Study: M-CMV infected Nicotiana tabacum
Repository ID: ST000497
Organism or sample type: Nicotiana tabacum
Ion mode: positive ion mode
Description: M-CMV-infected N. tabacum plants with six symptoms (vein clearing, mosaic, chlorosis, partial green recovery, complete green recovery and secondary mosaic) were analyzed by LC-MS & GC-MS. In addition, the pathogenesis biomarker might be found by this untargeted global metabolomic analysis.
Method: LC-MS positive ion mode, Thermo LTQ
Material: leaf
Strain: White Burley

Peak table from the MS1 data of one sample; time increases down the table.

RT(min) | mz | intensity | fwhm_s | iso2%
5.35 | 618.6 | 1.9e4 | 6 | -
5.35 | 896.5 | 1.7e4 | 2 | -
5.35 | 998.9 | 1.6e4 | 4 | -
5.35 | 601.9 | 1.6e4 | 5 | -
5.35 | 644.8 | 1.4e4 | 3 | -
5.36 | 555.8 | 4.3e4 | 2 | -
5.36 | 793.8 | 1.5e4 | 6 | -
5.36 | 861.8 | 4.1e4 | 2 | -
5.36 | 813.9 | 1.9e4 | 7 | -
5.36 | 737.8 | 1.8e4 | 3 | -
5.37 | 200.1 | 3.2e4 | 2 | -
5.37 | 965.0 | 1.4e4 | 4 | -
5.38 | 551.0 | 5.7e4 | 1 | -
5.38 | 879.3 | 3.2e4 | 3 | -
5.38 | 264.2 | 2.9e4 | 3 | -
5.38 | 639.6 | 2.1e4 | 6 | -
5.38 | 269.3 | 1.9e4 | 5 | -
5.38 | 351.5 | 1.5e4 | 4 | -
5.38 | 322.3 | 5.4e4 | 2 | -
5.38 | 404.3 | 5.1e4 | 3 | -
5.38 | 409.5 | 4.3e4 | 3 | -
5.38 | 906.7 | 1.7e4 | 11 | -
5.38 | 366.5 | 1.4e4 | 3 | -
5.38 | 976.7 | 1.4e4 | 6 | -
5.39 | 719.7 | 6.5e4 | 2 | -
5.39 | 308.2 | 3.0e4 | 4 | -
5.39 | 369.4 | 2.5e4 | 2 | -
5.39 | 387.3 | 2.4e4 | 2 | -
5.39 | 774.8 | 1.8e4 | 9 | -
5.39 | 916.6 | 1.7e4 | 5 | -
5.39 | 864.7 | 1.5e4 | 6 | -
5.39 | 960.0 | 1.3e4 | 3 | -
5.40 | 767.1 | 6.5e4 | 3 | -
5.40 | 766.1 | 3.7e4 | 11 | -
5.40 | 294.8 | 3.0e4 | 5 | -
5.40 | 386.2 | 2.7e4 | 2 | -
5.40 | 395.4 | 2.0e4 | 4 | -
5.40 | 723.7 | 1.8e4 | 3 | -
5.40 | 383.4 | 1.6e4 | 2 | -
5.40 | 804.5 | 1.5e4 | 1 | -
5.40 | 904.3 | 5.7e4 | 7 | -
5.40 | 853.9 | 4.9e4 | 10 | -
5.40 | 927.8 | 3.7e4 | 3 | -
5.40 | 717.7 | 2.8e4 | 2 | -
5.40 | 715.1 | 2.1e4 | 4 | -
5.40 | 651.5 | 1.8e4 | 2 | -
5.40 | 878.5 | 1.7e4 | 3 | -
5.40 | 922.1 | 1.5e4 | 8 | -
5.41 | 397.1 | 6.4e4 | 2 | -
5.41 | 854.2 | 4.7e4 | 6 | -
5.41 | 231.3 | 3.3e4 | 3 | -
5.41 | 215.3 | 2.7e4 | 2 | -
5.41 | 419.8 | 2.5e4 | 2 | -
5.41 | 233.2 | 2.5e4 | 2 | -
5.41 | 862.6 | 2.5e4 | 3 | -
5.41 | 465.2 | 2.4e4 | 3 | -
5.41 | 600.6 | 2.3e4 | 4 | -
5.41 | 582.9 | 2.3e4 | 3 | -
5.41 | 179.3 | 2.0e4 | 2 | -
5.42 | 627.6 | 3.4e4 | 3 | -
5.42 | 702.8 | 2.1e4 | 3 | -
5.43 | 479.8 | 3.7e4 | 2 | -
5.43 | 601.4 | 2.8e4 | 4 | -
5.43 | 882.1 | 2.6e4 | 4 | -
5.43 | 598.8 | 1.7e4 | 4 | -
5.43 | 910.7 | 3.2e4 | 3 | -
5.43 | 664.6 | 2.7e4 | 2 | -
5.43 | 394.4 | 2.1e4 | 6 | -
5.43 | 878.1 | 1.8e4 | 3 | -
5.43 | 752.5 | 1.6e4 | 4 | -
5.43 | 620.5 | 1.6e4 | 3 | -
5.43 | 945.6 | 1.5e4 | 6 | -
5.43 | 957.9 | 1.4e4 | 6 | -
5.44 | 300.3 | 4.6e4 | 2 | -
5.44 | 903.5 | 4.1e4 | 1 | -
5.44 | 297.3 | 3.6e4 | 5 | -
5.44 | 390.3 | 2.0e4 | 3 | -
5.44 | 953.7 | 1.7e4 | 4 | -
5.44 | 294.3 | 1.5e4 | 3 | -
5.44 | 615.2 | 1.4e4 | 3 | -
5.45 | 314.2 | 2.9e4 | 5 | -
5.45 | 860.8 | 2.3e4 | 3 | -
5.45 | 877.7 | 2.2e4 | 3 | -
5.45 | 605.3 | 1.9e4 | 3 | -
5.45 | 298.3 | 1.4e4 | 3 | -
5.45 | 882.7 | 2.6e4 | 3 | -
5.45 | 797.8 | 2.6e4 | 4 | -
5.45 | 353.4 | 2.5e4 | 3 | -
5.45 | 214.3 | 2.3e4 | 2 | -
5.45 | 313.5 | 2.0e4 | 4 | -
5.45 | 258.2 | 2.0e4 | 3 | -
5.45 | 760.0 | 1.8e4 | 2 | -
5.46 | 931.8 | 5.8e4 | 7 | -
5.46 | 768.7 | 2.7e4 | 3 | -
5.46 | 719.7 | 2.5e4 | 2 | -
5.46 | 890.5 | 1.8e4 | 5 | -
5.46 | 837.7 | 1.7e4 | 2 | -
5.46 | 917.1 | 1.6e4 | 3 | -
5.47 | 332.2 | 4.9e4 | 2 | -
5.47 | 267.6 | 2.4e4 | 2 | -
5.47 | 871.8 | 1.8e4 | 1 | -
5.48 | 299.3 | 5.3e4 | 2 | -
5.48 | 321.4 | 4.9e4 | 5 | -
5.48 | 315.5 | 3.5e4 | 2 | -
5.48 | 815.7 | 2.0e4 | 7 | -
5.48 | 867.7 | 1.4e4 | 2 | -
5.48 | 718.7 | 1.3e4 | 2 | -
5.48 | 634.5 | 7.4e4 | 2 | -
5.48 | 322.3 | 6.0e4 | 2 | -
5.48 | 320.5 | 4.1e4 | 2 | -
5.48 | 623.6 | 2.1e4 | 3 | -
5.48 | 606.6 | 1.7e4 | 2 | -
5.48 | 179.2 | 1.6e4 | 3 | -
5.48 | 610.4 | 1.5e4 | 5 | -
5.49 | 233.3 | 4.1e4 | 2 | -
5.49 | 602.2 | 3.4e4 | 4 | -
5.49 | 950.3 | 3.4e4 | 2 | -
5.49 | 601.3 | 3.2e4 | 4 | -
5.49 | 319.3 | 3.2e4 | 6 | -
5.49 | 628.2 | 2.9e4 | 2 | -
5.50 | 742.5 | 3.2e4 | 2 | -
5.50 | 862.6 | 2.8e4 | 2 | -
5.50 | 300.5 | 2.7e4 | 2 | -
5.50 | 905.2 | 2.4e4 | 3 | -
5.50 | 602.5 | 2.2e4 | 4 | -
5.50 | 976.6 | 2.0e4 | 3 | -
5.50 | 846.7 | 1.9e4 | 4 | -
5.50 | 856.1 | 1.8e4 | 3 | -
5.50 | 852.3 | 1.8e4 | 4 | -
5.50 | 614.5 | 1.6e4 | 4 | -
5.50 | 666.6 | 1.6e4 | 5 | -
5.50 | 891.7 | 1.6e4 | 8 | -
5.50 | 187.2 | 1.5e4 | 14 | -
5.50 | 663.8 | 1.4e4 | 5 | -
5.50 | 363.2 | 1.4e4 | 5 | -
5.50 | 829.6 | 1.4e4 | 2 | -
5.50 | 747.6 | 6.6e4 | 2 | 17
5.50 | 881.6 | 3.9e4 | 8 | -
5.50 | 619.5 | 3.5e4 | 3 | -
5.50 | 618.5 | 2.4e4 | 6 | -
5.50 | 777.7 | 2.2e4 | 4 | -
5.50 | 328.4 | 1.8e4 | 4 | -
5.50 | 845.7 | 1.7e4 | 3 | -
5.50 | 878.9 | 1.5e4 | 3 | -
5.51 | 745.7 | 6.0e4 | 2 | -
5.51 | 278.6 | 5.0e4 | 3 | -
5.51 | 879.5 | 4.3e4 | 3 | -
5.51 | 393.3 | 3.3e4 | 2 | -
5.51 | 792.5 | 3.1e4 | 4 | -
5.51 | 740.4 | 3.0e4 | 3 | -
5.51 | 779.8 | 2.9e4 | 3 | -
5.51 | 520.5 | 2.5e4 | 4 | -
5.51 | 861.7 | 2.3e4 | 4 | -
5.51 | 819.8 | 2.1e4 | 3 | -
5.51 | 327.4 | 2.1e4 | 3 | -
5.51 | 845.9 | 2.0e4 | 5 | -
5.51 | 283.3 | 2.0e4 | 2 | -
5.51 | 296.2 | 2.0e4 | 4 | -
5.51 | 810.7 | 1.9e4 | 3 | -
5.51 | 779.2 | 1.8e4 | 2 | -
5.51 | 936.6 | 1.7e4 | 3 | -
5.51 | 775.9 | 1.7e4 | 2 | -
5.51 | 814.5 | 1.6e4 | 6 | -
5.51 | 228.3 | 1.6e4 | 7 | -
5.51 | 413.4 | 1.5e4 | 4 | -
5.51 | 922.5 | 1.5e4 | 3 | -
5.51 | 878.0 | 1.5e4 | 3 | -
5.51 | 896.1 | 1.5e4 | 5 | -
5.51 | 883.1 | 1.5e4 | 3 | -
5.51 | 949.2 | 1.4e4 | 3 | -
5.51 | 359.7 | 1.3e4 | 3 | -
5.52 | 554.9 | 4.6e4 | 3 | -
5.52 | 963.9 | 4.4e4 | 3 | -
5.52 | 384.4 | 4.1e4 | 1 | -
5.52 | 915.6 | 2.6e4 | 5 | -
5.52 | 378.5 | 2.5e4 | 2 | -
5.52 | 854.9 | 2.1e4 | 6 | -
5.52 | 958.4 | 2.0e4 | 8 | -
5.52 | 943.7 | 1.9e4 | 3 | -
5.52 | 656.4 | 1.7e4 | 3 | -
5.52 | 160.4 | 1.7e4 | 3 | -
5.52 | 680.7 | 1.4e4 | 3 | -
5.52 | 601.6 | 3.9e4 | 5 | -
5.52 | 600.5 | 2.5e4 | 8 | -
5.52 | 847.8 | 2.3e4 | 11 | -
5.52 | 590.6 | 1.9e4 | 3 | -
5.52 | 839.8 | 1.9e4 | 3 | -
5.52 | 685.0 | 1.8e4 | 2 | -
5.52 | 671.6 | 1.7e4 | 4 | -
5.52 | 850.8 | 1.6e4 | 12 | -
5.52 | 683.6 | 1.5e4 | 6 | -
5.53 | 672.3 | 6.3e4 | 2 | -
5.53 | 723.8 | 4.0e4 | 2 | 18
5.53 | 423.2 | 2.8e4 | 3 | -
5.53 | 546.5 | 2.5e4 | 2 | -
5.53 | 502.5 | 2.3e4 | 2 | -
5.53 | 691.7 | 2.0e4 | 3 | -
5.53 | 682.6 | 1.5e4 | 3 | -
5.53 | 863.2 | 1.5e4 | 3 | -
5.54 | 907.1 | 3.3e4 | 3 | -
5.54 | 458.3 | 2.4e4 | 2 | -
5.54 | 873.9 | 2.0e4 | 4 | -
5.54 | 419.6 | 1.7e4 | 3 | -
5.54 | 414.4 | 1.5e4 | 2 | -
5.55 | 837.4 | 4.9e4 | 3 | -
5.55 | 585.6 | 4.1e4 | 3 | -
5.55 | 747.0 | 2.4e4 | 3 | -
5.55 | 842.1 | 1.9e4 | 2 | -
5.55 | 172.2 | 1.5e4 | 3 | -
5.55 | 785.8 | 1.4e4 | 6 | -
5.56 | 836.8 | 3.9e4 | 4 | -
5.56 | 889.7 | 2.4e4 | 8 | -
5.56 | 419.3 | 1.8e4 | 2 | -
5.57 | 375.3 | 4.6e4 | 3 | -
5.57 | 672.2 | 4.5e4 | 2 | -
5.57 | 371.4 | 3.0e4 | 5 | -
5.57 | 838.4 | 3.0e4 | 7 | -
5.57 | 678.6 | 2.6e4 | 1 | -
5.57 | 369.7 | 2.1e4 | 4 | -
5.57 | 812.3 | 2.0e4 | 3 | -
5.57 | 903.0 | 3.6e4 | 7 | -
5.57 | 878.8 | 3.2e4 | 11 | -
5.57 | 296.0 | 3.1e4 | 4 | -
5.57 | 795.9 | 3.1e4 | 4 | -
5.57 | 794.8 | 3.0e4 | 6 | -
5.57 | 294.7 | 2.8e4 | 6 | -
5.57 | 341.4 | 2.8e4 | 2 | -
5.57 | 319.4 | 2.6e4 | 5 | -
5.57 | 963.2 | 2.0e4 | 2 | -
5.57 | 898.3 | 1.8e4 | 5 | -
5.57 | 603.4 | 1.8e4 | 2 | -
5.57 | 423.7 | 1.7e4 | 2 | -
5.57 | 896.8 | 1.6e4 | 3 | -
5.57 | 583.5 | 1.6e4 | 3 | -
5.57 | 983.6 | 1.5e4 | 2 | -
5.57 | 390.4 | 1.4e4 | 5 | -
5.57 | 995.6 | 1.4e4 | 3 | -
5.58 | 891.5 | 2.3e4 | 5 | -
5.58 | 883.8 | 1.9e4 | 5 | -
5.58 | 393.3 | 1.8e4 | 3 | -
5.59 | 758.3 | 6.1e4 | 4 | -
5.59 | 759.3 | 5.2e4 | 3 | -
5.59 | 760.2 | 4.7e4 | 4 | -
5.59 | 703.7 | 3.0e4 | 4 | -
5.59 | 902.6 | 2.9e4 | 4 | -
5.59 | 964.9 | 2.3e4 | 8 | -
5.59 | 918.6 | 2.2e4 | 5 | -
5.59 | 719.6 | 2.1e4 | 5 | -
5.59 | 997.3 | 1.7e4 | 3 | -
5.59 | 948.7 | 1.6e4 | 3 | -
5.59 | 839.4 | 1.6e4 | 6 | -
5.59 | 926.7 | 1.5e4 | 5 | -
5.60 | 289.3 | 5.7e4 | 2 | -
5.60 | 271.3 | 4.8e4 | 2 | -
5.60 | 843.8 | 3.4e4 | 4 | -
5.60 | 801.8 | 3.2e4 | 7 | -
5.60 | 845.8 | 2.3e4 | 4 | -
5.60 | 160.2 | 1.8e4 | 4 | -
5.60 | 662.5 | 1.4e4 | 4 | -
5.60 | 568.5 | 1.4e4 | 4 | -
5.60 | 329.4 | 6.4e4 | 2 | -
5.60 | 95.4 | 5.8e4 | 8 | -
5.61 | 308.2 | 6.7e4 | 4 | -
5.61 | 717.7 | 6.4e4 | 3 | -
5.61 | 834.8 | 4.1e4 | 4 | -
5.61 | 852.0 | 3.3e4 | 6 | -
5.61 | 640.6 | 3.1e4 | 5 | -
5.61 | 987.8 | 2.8e4 | 4 | -
5.61 | 890.7 | 2.3e4 | 10 | -
5.61 | 913.0 | 2.2e4 | 3 | -
5.61 | 782.3 | 2.2e4 | 4 | -
5.61 | 331.5 | 2.1e4 | 6 | -
5.61 | 924.7 | 1.8e4 | 6 | -
5.61 | 982.5 | 1.7e4 | 5 | -
5.61 | 712.4 | 1.7e4 | 4 | -
5.61 | 986.6 | 1.7e4 | 5 | -
5.61 | 645.5 | 1.7e4 | 3 | -
5.61 | 840.2 | 1.7e4 | 8 | -
5.61 | 663.7 | 1.6e4 | 4 | -
5.61 | 515.4 | 1.6e4 | 4 | -
5.61 | 942.3 | 1.4e4 | 2 | -
5.61 | 922.1 | 1.3e4 | 9 | -
5.62 | 888.7 | 6.2e4 | 7 | -
5.62 | 259.3 | 5.8e4 | 2 | -
5.62 | 351.5 | 5.6e4 | 2 | -
5.62 | 904.8 | 5.4e4 | 4 | -
5.62 | 327.3 | 5.3e4 | 2 | -
5.62 | 901.9 | 5.2e4 | 5 | -
5.62 | 337.4 | 4.7e4 | 2 | 19
5.62 | 866.8 | 4.7e4 | 4 | 25
5.62 | 628.2 | 4.5e4 | 2 | -
5.62 | 820.8 | 4.5e4 | 2 | -
5.62 | 313.4 | 4.1e4 | 2 | -
5.62 | 335.2 | 4.1e4 | 2 | -
5.62 | 821.9 | 4.1e4 | 2 | -
5.62 | 879.1 | 3.8e4 | 3 | -
5.62 | 882.6 | 3.7e4 | 4 | -
5.62 | 854.7 | 3.7e4 | 3 | -
5.62 | 309.3 | 3.6e4 | 3 | -
5.62 | 814.7 | 3.6e4 | 2 | -
5.62 | 808.8 | 3.5e4 | 2 | -
5.62 | 859.7 | 3.2e4 | 4 | -
5.62 | 291.2 | 3.0e4 | 2 | -
5.62 | 813.8 | 2.9e4 | 5 | -
5.62 | 715.6 | 2.9e4 | 2 | -
5.62 | 468.6 | 2.7e4 | 3 | -
5.62 | 413.6 | 2.6e4 | 3 | -
5.62 | 367.4 | 2.6e4 | 4 | -
5.62 | 832.0 | 2.5e4 | 3 | -
5.62 | 832.7 | 2.5e4 | 2 | -
5.62 | 846.7 | 2.5e4 | 6 | -
5.62 | 137.0 | 2.4e4 | 2 | -
5.62 | 352.4 | 2.4e4 | 5 | -
5.62 | 798.7 | 2.4e4 | 5 | -
5.62 | 895.9 | 2.3e4 | 3 | -
5.62 | 395.4 | 2.2e4 | 2 | -
5.62 | 858.7 | 2.2e4 | 4 | -
5.62 | 929.9 | 2.1e4 | 6 | -
5.62 | 381.3 | 2.0e4 | 5 | -
5.62 | 934.4 | 1.9e4 | 3 | -
5.62 | 788.6 | 1.9e4 | 4 | -
5.62 | 737.9 | 1.8e4 | 3 | -
5.62 | 817.6 | 1.8e4 | 8 | -
5.62 | 826.8 | 1.8e4 | 5 | -
5.62 | 762.0 | 1.7e4 | 11 | -
5.62 | 981.5 | 1.7e4 | 6 | -
5.62 | 664.3 | 1.7e4 | 7 | -
5.62 | 685.6 | 1.6e4 | 5 | -
5.62 | 876.8 | 1.6e4 | 7 | -
5.62 | 686.7 | 1.6e4 | 1 | -
5.62 | 841.2 | 1.5e4 | 2 | -
5.62 | 923.8 | 1.5e4 | 4 | -
5.62 | 947.7 | 1.4e4 | 4 | -
5.62 | 728.5 | 1.4e4 | 8 | -
5.62 | 692.4 | 1.4e4 | 6 | -
5.62 | 363.3 | 1.4e4 | 3 | -
5.63 | 991.8 | 6.5e4 | 3 | -
5.63 | 380.3 | 4.4e4 | 2 | -
5.63 | 865.7 | 4.1e4 | 3 | -
5.63 | 371.7 | 3.5e4 | 3 | -
5.63 | 307.4 | 3.3e4 | 2 | -
5.63 | 852.9 | 3.2e4 | 4 | -
5.63 | 385.4 | 3.2e4 | 2 | -
5.63 | 872.7 | 2.9e4 | 5 | -
5.63 | 862.6 | 2.4e4 | 3 | -
5.63 | 429.5 | 2.4e4 | 3 | -
5.63 | 829.8 | 2.3e4 | 3 | -
5.63 | 716.6 | 2.3e4 | 3 | -
5.63 | 834.1 | 2.0e4 | 5 | -
5.63 | 297.3 | 1.7e4 | 2 | -
5.63 | 949.3 | 1.7e4 | 5 | -
5.63 | 936.8 | 1.7e4 | 12 | -
5.63 | 789.7 | 1.6e4 | 5 | -
5.63 | 950.6 | 1.6e4 | 4 | -
5.63 | 778.7 | 1.5e4 | 3 | -
5.63 | 928.7 | 1.5e4 | 2 | -
5.63 | 935.8 | 1.5e4 | 4 | -
5.63 | 966.8 | 1.4e4 | 4 | -
5.63 | 586.6 | 1.4e4 | 10 | -
5.63 | 990.8 | 1.4e4 | 4 | -
5.63 | 377.4 | 6.1e4 | 2 | -
5.63 | 292.3 | 5.0e4 | 2 | -
5.63 | 336.3 | 3.1e4 | 5 | -
5.63 | 666.2 | 2.8e4 | 4 | -
5.63 | 315.4 | 1.6e4 | 8 | -
5.64 | 330.2 | 3.6e4 | 4 | -
5.64 | 775.6 | 2.1e4 | 4 | -
5.64 | 986.0 | 2.0e4 | 3 | -
5.65 | 731.7 | 3.2e4 | 2 | -
5.65 | 725.9 | 1.9e4 | 3 | -
5.65 | 726.7 | 1.4e4 | 3 | -
5.65 | 443.6 | 5.4e4 | 2 | -
5.65 | 270.4 | 3.8e4 | 2 | -
5.66 | 743.8 | 2.7e4 | 3 | -
5.66 | 427.3 | 2.5e4 | 2 | -
5.66 | 449.6 | 2.2e4 | 3 | -
5.67 | 272.3 | 4.0e4 | 4 | -
5.67 | 613.7 | 2.2e4 | 6 | -
5.67 | 934.8 | 1.6e4 | 6 | -
5.67 | 207.2 | 1.5e4 | 5 | -
5.67 | 339.4 | 1.4e4 | 3 | -
5.68 | 911.9 | 2.7e4 | 2 | -
5.68 | 840.7 | 2.3e4 | 6 | -
5.68 | 914.2 | 2.0e4 | 4 | -
5.68 | 942.8 | 1.6e4 | 3 | -
5.68 | 388.2 | 1.6e4 | 2 | -
5.68 | 316.4 | 1.5e4 | 6 | -
5.68 | 662.0 | 1.3e4 | 3 | -
5.68 | 983.9 | 1.7e4 | 5 | -
5.68 | 417.4 | 1.6e4 | 4 | -
5.68 | 983.1 | 1.4e4 | 4 | -
5.68 | 323.4 | 1.3e4 | 6 | -
5.69 | 881.5 | 4.9e4 | 4 | -
5.69 | 792.5 | 4.4e4 | 6 | -
5.69 | 350.3 | 3.0e4 | 4 | -
5.69 | 766.0 | 3.0e4 | 3 | -
5.69 | 971.9 | 1.7e4 | 2 | -
5.69 | 614.6 | 1.5e4 | 7 | -
5.70 | 797.8 | 7.5e4 | 3 | -
5.70 | 785.8 | 4.4e4 | 2 | -
